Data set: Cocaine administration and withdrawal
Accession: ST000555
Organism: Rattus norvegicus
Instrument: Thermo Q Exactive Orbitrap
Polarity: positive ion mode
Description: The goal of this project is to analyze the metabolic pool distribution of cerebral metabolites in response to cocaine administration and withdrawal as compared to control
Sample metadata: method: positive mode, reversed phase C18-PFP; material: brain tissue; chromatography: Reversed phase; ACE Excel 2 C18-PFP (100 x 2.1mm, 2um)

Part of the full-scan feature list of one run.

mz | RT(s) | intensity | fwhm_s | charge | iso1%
290.2 | 269 | 4.6e4 | 3 | - | -
364.2 | 269 | 3.1e4 | 2 | - | -
658.4 | 269 | 3.0e4 | 2 | - | -
494.0 | 269 | 4.7e4 | 3 | - | -
503.6 | 269 | 2.6e4 | 4 | - | -
685.0 | 270 | 1.2e5 | 2 | - | -
505.0 | 270 | 4.0e4 | 3 | - | -
501.0 | 270 | 3.4e4 | 2 | 1 | 48
236.1 | 270 | 2.8e4 | 3 | - | -
206.2 | 270 | 5.9e4 | 19 | - | -
520.4 | 270 | 5.8e4 | 2 | 1 | 48
516.1 | 270 | 4.9e4 | 2 | - | -
699.3 | 270 | 1.1e5 | 2 | - | -
512.3 | 270 | 5.5e4 | 3 | - | -
514.4 | 270 | 5.0e4 | 3 | 1 | 42
283.2 | 270 | 4.9e4 | 6 | - | -
465.2 | 270 | 4.0e4 | 2 | - | -
687.9 | 270 | 3.1e4 | 1 | - | -
247.1 | 271 | 1.0e5 | 2 | - | -
255.2 | 271 | 5.8e4 | 3 | - | -
524.7 | 271 | 5.1e4 | 2 | 1 | 53
284.1 | 271 | 4.1e4 | 3 | - | -
523.3 | 271 | 3.8e4 | 2 | - | -
319.2 | 271 | 3.0e4 | 8 | - | -
254.1 | 271 | 3.0e4 | 6 | - | -
532.5 | 271 | 2.8e4 | 4 | 1 | 49
356.2 | 271 | 2.6e4 | 2 | - | -
449.4 | 271 | 7.9e4 | 2 | - | -
535.6 | 271 | 6.9e4 | 2 | 1 | 49
450.3 | 271 | 4.3e4 | 3 | - | -
714.5 | 271 | 4.3e4 | 2 | - | -
448.3 | 271 | 4.0e4 | 4 | - | -
389.4 | 271 | 2.9e4 | 4 | - | -
451.6 | 271 | 2.8e4 | 2 | - | -
701.8 | 271 | 2.6e4 | 2 | - | -
210.2 | 272 | 1.3e5 | 2 | - | -
713.9 | 272 | 1.1e5 | 2 | - | -
231.2 | 272 | 5.9e4 | 2 | - | -
538.3 | 272 | 3.2e4 | 3 | - | -
542.4 | 272 | 8.4e4 | 1 | 1 | 30
